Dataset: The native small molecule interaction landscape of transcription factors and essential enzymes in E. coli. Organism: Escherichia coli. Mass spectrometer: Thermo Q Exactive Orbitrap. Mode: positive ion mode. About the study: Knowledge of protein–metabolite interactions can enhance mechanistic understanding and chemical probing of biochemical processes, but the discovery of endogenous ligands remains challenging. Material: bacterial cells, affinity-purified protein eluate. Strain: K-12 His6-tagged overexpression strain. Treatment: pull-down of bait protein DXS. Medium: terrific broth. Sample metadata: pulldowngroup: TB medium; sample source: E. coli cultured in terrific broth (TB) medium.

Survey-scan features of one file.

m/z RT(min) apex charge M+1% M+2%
592.827 1.08 4.4e6 1 8 -
380.899 1.08 4.2e6 1 5 -
654.828 1.08 4.1e6 1 10 -
658.772 1.08 4.1e6 1 10 6
636.791 1.08 4.0e6 1 9 5
592.801 1.08 4.0e6 1 6 5
526.882 1.08 3.7e6 1 11 -
676.810 1.08 3.3e6 1 14 7
698.791 1.08 3.1e6 1 8 6
420.866 1.08 3.0e6 1 4 -
716.828 1.08 2.9e6 1 12 5
354.894 1.08 2.4e6 - - -
782.773 1.08 2.0e6 1 11 -
800.810 1.08 1.9e6 1 14 8
906.774 1.08 1.8e6 - - -
804.757 1.08 1.7e6 1 13 -
1052.756 1.08 1.6e6 1 14 11
698.764 1.08 1.6e6 - - -
954.683 1.08 1.6e6 1 12 -
212.935 1.08 1.4e6 - - -
968.774 1.08 1.4e6 - - -
760.791 1.08 1.4e6 1 8 -
694.846 1.08 1.4e6 - - -
1074.738 1.08 1.1e6 1 21 -
1220.721 1.08 1.0e6 1 26 -
928.756 1.08 1.0e6 1 17 -
976.663 1.08 7.5e5 - - -
870.698 1.08 6.9e5 - - -
1096.720 1.08 6.6e5 - - -
1016.656 1.08 6.1e5 - - -
1304.703 1.08 5.8e5 - - -
1056.702 1.08 5.7e5 - - -
1034.719 1.08 5.3e5 - - -
1348.666 1.08 5.1e5 - - -
422.884 1.08 5.0e5 - - -
1122.619 1.08 4.6e5 - - -
946.792 1.08 4.3e5 - - -
1082.628 1.08 4.2e5 - - -
118.089 1.08 3.9e5 - - -
248.930 1.08 3.7e5 - - -
862.809 1.08 3.6e5 - - -
815.906 1.08 3.6e5 - - -
511.844 1.08 3.6e5 - - -
616.851 1.08 3.5e5 - - -
848.719 1.08 3.3e5 - - -
1078.684 1.08 3.3e5 - - -
1334.552 1.08 3.0e5 - - -
638.833 1.08 3.0e5 - - -
994.700 1.08 3.0e5 - - -
1184.647 1.08 2.9e5 - - -
888.709 1.08 2.9e5 - - -
1202.682 1.08 2.7e5 - - -
235.142 1.08 2.6e5 - - -
290.883 1.08 2.4e5 - - -
917.924 1.08 2.3e5 - - -
1392.629 1.08 2.3e5 - - -
631.947 1.08 2.1e5 - - -
181.131 1.08 2.0e5 - - -
634.812 1.08 1.7e5 - - -
1352.610 1.08 1.7e5 - - -
1191.853 1.08 1.6e5 - - -
142.966 1.08 1.5e5 - - -
280.922 1.08 1.4e5 - - -
123.091 1.08 1.3e5 - - -
413.265 1.08 1.2e5 - - -
314.902 1.10 5.8e6 1 3 -
302.904 1.10 4.4e6 - - -
408.868 1.10 2.7e6 - - -
342.897 1.10 2.3e6 - - -
764.736 1.10 1.9e6 1 13 -
448.862 1.10 1.5e6 - - -
514.832 1.10 1.2e6 - - -
742.755 1.10 1.1e6 - - -
316.920 1.10 9.7e5 - - -
554.824 1.10 8.9e5 - - -
356.912 1.10 6.8e5 - - -
620.796 1.10 6.4e5 - - -
405.880 1.10 5.5e5 - - -
1140.683 1.10 5.0e5 - - -
250.948 1.10 4.8e5 - - -
1100.665 1.10 4.8e5 - - -
462.876 1.10 4.5e5 - - -
749.960 1.10 4.1e5 - - -
576.832 1.10 4.1e5 - - -
470.869 1.10 3.7e5 - - -
554.850 1.10 3.7e5 - - -
525.983 1.10 3.1e5 - - -
598.814 1.10 3.0e5 - - -
448.886 1.10 2.8e5 - - -
460.012 1.10 2.7e5 - - -
551.837 1.10 2.7e5 - - -
1294.557 1.10 2.7e5 - - -
1400.520 1.10 2.4e5 - - -
722.814 1.10 2.4e5 - - -
382.889 1.10 2.2e5 - - -
889.744 1.10 2.1e5 - - -
744.796 1.10 2.0e5 - - -
400.902 1.10 1.8e5 - - -
837.887 1.10 1.7e5 - - -
1494.646 1.10 1.6e5 - - -
726.759 1.10 1.2e5 - - -
186.109 1.12 3.1e6 1 8 -
236.933 1.12 1.9e6 - - -
358.917 1.12 9.8e5 - - -
950.738 1.12 7.2e5 - - -
1030.774 1.12 6.2e5 - - -
386.886 1.12 6.0e5 - - -
492.850 1.12 4.7e5 - - -
125.113 1.12 3.5e5 - - -
972.718 1.12 2.8e5 - - -
682.796 1.12 2.5e5 - - -
164.143 1.12 2.3e5 - - -
528.848 1.12 2.3e5 - - -
784.814 1.12 2.1e5 - - -
722.777 1.12 1.9e5 - - -
844.721 1.12 1.9e5 - - -
433.020 1.12 1.5e5 - - -
1330.627 1.12 1.5e5 - - -
626.963 1.12 1.1e5 - - -
151.131 1.14 2.4e5 - - -
1388.681 1.14 2.4e5 - - -
695.850 1.14 1.7e5 - - -
190.953 1.14 1.3e5 - - -
144.138 1.14 1.3e5 - - -
396.847 1.14 1.1e5 - - -
344.019 1.14 1.0e5 - - -
1013.740 1.14 9.7e4 - - -
116.143 1.16 1.2e6 1 12 -
144.927 1.16 3.2e5 - - -
969.776 1.16 2.0e5 - - -
330.050 1.16 2.0e5 - - -
827.740 1.16 1.7e5 - - -
183.185 1.18 4.5e5 - - -
209.941 1.18 9.2e4 - - -
184.919 1.18 8.3e4 - - -
199.216 1.20 2.6e5 - - -
178.158 1.22 1.9e5 - - -
469.148 1.22 8.0e4 - - -
265.130 1.22 7.9e4 - - -
290.852 1.24 2.6e5 - - -
242.218 1.24 8.9e4 - - -
146.153 1.24 8.4e4 - - -
415.035 1.26 8.4e4 - - -
128.992 1.28 1.7e5 - - -
170.177 1.30 1.9e5 - - -
128.915 1.30 1.5e5 - - -
184.888 1.32 3.3e5 - - -
224.881 1.32 2.9e5 - - -
330.845 1.34 1.8e5 - - -
118.089 1.38 3.0e5 - - -
203.247 1.40 3.9e5 - - -
118.157 1.42 2.8e5 - - -
162.906 1.44 1.2e5 - - -
265.364 1.44 1.1e5 - - -
203.243 1.50 9.8e4 - - -
297.211 1.52 3.1e5 - - -
224.086 1.52 8.3e4 - - -
403.176 1.54 1.6e5 - - -
469.147 1.54 1.3e5 - - -
235.139 1.54 1.1e5 - - -
363.183 1.54 9.9e4 - - -
282.044 1.54 8.4e4 - - -
257.219 1.56 1.0e6 1 13 -
118.158 1.58 1.9e5 - - -
260.063 1.58 1.1e5 - - -
235.331 1.60 1.0e5 - - -
118.088 1.64 1.7e5 - - -
164.143 1.66 1.3e5 - - -
265.134 1.73 1.2e5 - - -
118.157 1.77 1.7e5 - - -
164.127 1.79 1.9e5 - - -
118.156 1.81 1.8e5 - - -
118.087 1.81 1.4e5 - - -
265.131 1.90 1.4e5 - - -
120.138 1.92 8.3e4 - - -
184.919 2.00 1.4e5 - - -
144.927 2.02 7.8e5 - - -
155.920 2.02 8.5e4 - - -
290.883 2.04 1.5e5 - - -
265.359 2.07 9.7e4 - - -
356.854 2.07 9.5e4 - - -
146.925 2.07 7.7e4 - - -
250.890 2.11 2.1e5 - - -
221.892 2.11 8.2e4 - - -
265.137 2.15 9.4e4 - - -
157.988 2.22 1.4e5 - - -
216.050 2.22 9.1e4 - - -
265.361 2.26 1.5e5 - - -
302.034 2.30 8.3e4 - - -
118.087 2.32 1.0e5 - - -
362.194 2.37 1.3e5 - - -
155.154 2.39 2.2e5 - - -
160.133 2.39 8.1e4 - - -
203.242 2.41 9.0e4 - - -
217.048 2.43 1.0e5 - - -
199.073 2.43 8.9e4 - - -
154.922 2.43 8.8e4 - - -
126.127 2.45 9.8e4 - - -
116.962 2.45 9.7e4 - - -
323.163 2.47 1.2e5 - - -
279.084 2.49 7.8e4 - - -
218.082 2.51 2.7e5 - - -
265.366 2.51 1.2e5 - - -
321.167 2.54 3.0e5 - - -
177.055 2.54 2.5e5 - - -
302.100 2.58 3.1e5 1 14 -
265.134 2.60 1.5e5 - - -
709.150 2.62 1.2e5 - - -
261.073 2.69 7.8e4 - - -
293.172 2.71 9.6e4 - - -
304.096 2.73 1.3e5 - - -
265.130 2.75 1.2e5 - - -
164.127 2.79 2.3e5 - - -
115.964 2.79 8.8e4 - - -
156.078 2.81 1.1e5 - - -
118.089 2.84 1.5e5 - - -
492.403 2.92 2.2e5 - - -
192.052 2.94 8.0e4 - - -
265.136 3.03 1.2e5 - - -
235.332 3.07 8.9e4 - - -
118.157 3.09 1.8e5 - - -
186.221 3.11 8.2e4 - - -
235.142 3.13 8.9e4 - - -
118.156 3.20 1.7e5 - - -
118.088 3.31 1.8e5 - - -
118.088 3.41 1.8e5 - - -
265.365 3.45 1.2e5 - - -
120.138 3.52 8.0e4 - - -
531.148 3.52 7.8e4 - - -
199.216 3.63 3.2e5 - - -
235.335 3.65 1.1e5 - - -
469.147 3.67 1.7e5 - - -
118.156 3.73 1.7e5 - - -
203.243 3.73 1.0e5 - - -
265.130 3.73 9.8e4 - - -
170.177 3.80 1.5e5 - - -
509.139 3.80 7.9e4 - - -
150.127 3.86 2.7e5 - - -
238.245 3.88 7.8e4 - - -
352.032 3.90 7.9e4 - - -
118.157 3.92 2.1e5 - - -
265.363 3.92 1.5e5 - - -
265.135 3.97 1.4e5 - - -
118.156 4.09 2.1e5 - - -
118.088 4.16 2.0e5 - - -
235.142 4.18 1.1e5 - - -
265.132 4.20 1.4e5 - - -
118.155 4.20 1.2e5 - - -
265.360 4.24 1.2e5 - - -
118.157 4.26 2.1e5 - - -
235.335 4.29 1.2e5 - - -
267.254 4.35 1.7e6 - - -
265.135 4.37 1.2e5 - - -
203.242 4.44 1.1e5 - - -
235.143 4.48 1.1e5 - - -
118.090 4.54 1.5e5 - - -
178.158 4.58 2.2e5 - - -
156.990 4.58 1.4e5 - - -
363.183 4.61 2.5e5 - - -
403.176 4.65 2.9e5 - - -
164.143 4.67 1.4e5 - - -
118.156 4.69 2.2e5 - - -
265.363 4.69 1.4e5 - - -
235.332 4.69 1.2e5 - - -
369.313 4.71 2.1e5 - - -
480.298 4.71 1.2e5 - - -
492.403 4.75 1.4e5 1 29 -
235.336 4.82 1.1e5 - - -
131.154 4.97 2.4e5 - - -
268.256 4.97 2.0e5 - - -
235.139 4.97 1.1e5 - - -
192.174 5.09 7.7e4 - - -
298.215 5.12 9.6e4 - - -
118.087 5.18 1.2e5 - - -
118.157 5.20 2.7e5 - - -
324.169 5.22 7.7e4 - - -
265.133 5.24 1.4e5 - - -
381.190 5.24 8.0e4 - - -
300.264 5.26 1.0e5 - - -
118.090 5.31 1.7e5 - - -
203.243 5.33 1.4e5 - - -
369.150 5.33 9.3e4 - - -
397.136 5.37 1.1e5 - - -
220.246 5.37 8.0e4 - - -
364.148 5.50 1.3e5 - - -
118.088 5.54 2.9e5 - - -
279.263 5.54 1.5e5 - - -
383.329 5.56 1.8e5 - - -
536.234 5.56 9.8e4 - - -
116.143 5.58 6.2e6 1 8 -
141.107 5.62 2.3e5 - - -
118.158 5.62 1.9e5 - - -
459.111 5.64 8.6e4 - - -
298.215 5.66 1.1e5 - - -
180.096 5.73 4.9e5 - - -
246.068 5.73 2.4e5 - - -
186.109 5.77 1.9e5 - - -
146.153 5.77 9.7e4 - - -
128.953 5.81 6.4e5 - - -
178.158 5.81 2.8e5 - - -
124.109 5.81 2.7e5 - - -
286.061 5.81 2.2e5 - - -
297.212 5.83 7.0e5 - - -
403.176 5.83 2.5e5 - - -
363.183 5.83 2.3e5 - - -
235.331 5.83 1.6e5 - - -
480.298 5.83 1.3e5 - - -
469.148 5.88 1.2e5 - - -
265.361 5.92 1.6e5 - - -
342.197 5.96 8.3e4 - - -
118.156 6.09 2.5e5 - - -
118.087 6.17 2.5e5 - - -
386.373 6.17 1.6e5 - - -
209.201 6.17 1.0e5 - - -
238.247 6.17 8.1e4 - - -
324.169 6.19 8.8e4 - - -
238.245 6.24 1.4e5 - - -
118.157 6.26 3.1e5 - - -
235.335 6.26 1.8e5 - - -
397.345 6.28 1.4e5 - - -
235.331 6.34 1.6e5 - - -
203.242 6.34 8.5e4 - - -
293.243 6.38 1.1e5 - - -
118.157 6.42 3.5e5 - - -
265.248 6.46 1.5e8 1 15 -
368.151 6.46 7.7e4 - - -
265.360 6.51 1.3e5 - - -
364.148 6.53 3.0e5 - - -
468.331 6.57 1.4e5 - - -
218.189 6.57 1.0e5 - - -
128.953 6.59 8.3e4 - - -
401.108 6.61 8.8e4 - - -
425.376 6.63 8.0e5 1 17 -
118.087 6.63 2.7e5 - - -
363.147 6.63 1.9e5 - - -
265.362 6.63 1.5e5 - - -
238.245 6.63 1.4e5 - - -
361.149 6.65 2.9e5 - - -
474.333 6.65 1.8e5 - - -
483.381 6.65 8.5e4 - - -
458.338 6.67 4.5e5 - - -
565.386 6.69 2.1e5 - - -
367.148 6.71 4.6e5 - - -
365.147 6.71 3.3e5 - - -
403.109 6.71 1.0e5 - - -
118.259 6.76 8.2e4 - - -
425.376 6.78 2.6e6 1 22 -
441.371 6.78 4.6e5 - - -
802.541 6.78 1.3e5 - - -
118.157 6.80 4.6e5 - - -
369.150 6.82 2.1e5 - - -
534.354 6.84 2.3e5 - - -
118.087 6.88 3.9e5 - - -
141.102 6.88 1.2e5 - - -
116.143 6.90 2.6e6 1 11 5
1067.415 6.90 9.0e4 - - -
118.156 6.92 5.8e5 - - -
578.380 6.92 3.5e5 1 33 -
152.070 6.92 8.1e4 - - -
363.131 6.94 9.4e4 - - -
1067.353 6.96 1.7e5 - - -
381.127 6.96 1.2e5 - - -
258.216 6.96 1.0e5 - - -
255.219 6.96 9.3e4 - - -
622.406 6.98 2.0e5 - - -
155.154 6.98 1.6e5 - - -
359.134 7.00 1.0e5 - - -
321.183 7.02 1.9e6 1 17 -
353.207 7.04 1.7e5 - - -
294.178 7.04 1.2e5 - - -
235.140 7.07 3.9e5 - - -
362.133 7.07 9.8e4 - - -
484.326 7.07 9.1e4 - - -
368.151 7.07 8.3e4 - - -
118.089 7.09 4.5e5 - - -
365.132 7.09 1.4e5 - - -
238.245 7.11 1.9e5 - - -
118.225 7.11 8.7e4 - - -
324.169 7.11 8.2e4 - - -
499.392 7.11 7.8e4 - - -
234.085 7.13 1.1e5 - - -
378.128 7.13 9.9e4 - - -
343.295 7.15 1.2e6 - - -
460.410 7.15 8.1e5 - - -
444.415 7.15 4.6e5 - - -
293.243 7.17 1.2e5 - - -
516.316 7.23 1.6e5 - - -
123.091 7.23 1.4e5 - - -
533.397 7.25 8.3e5 1 38 -
118.088 7.25 6.3e5 - - -
265.132 7.25 1.3e5 - - -
469.403 7.27 2.3e8 1 27 3
485.397 7.27 5.3e7 1 27 4
501.392 7.27 1.8e7 1 28 3
501.407 7.27 9.2e6 1 30 7
517.402 7.27 2.3e6 1 28 -
441.370 7.27 5.1e5 - - -
390.264 7.27 5.1e5 - - -
523.373 7.27 4.8e5 - - -
789.528 7.27 2.1e5 - - -
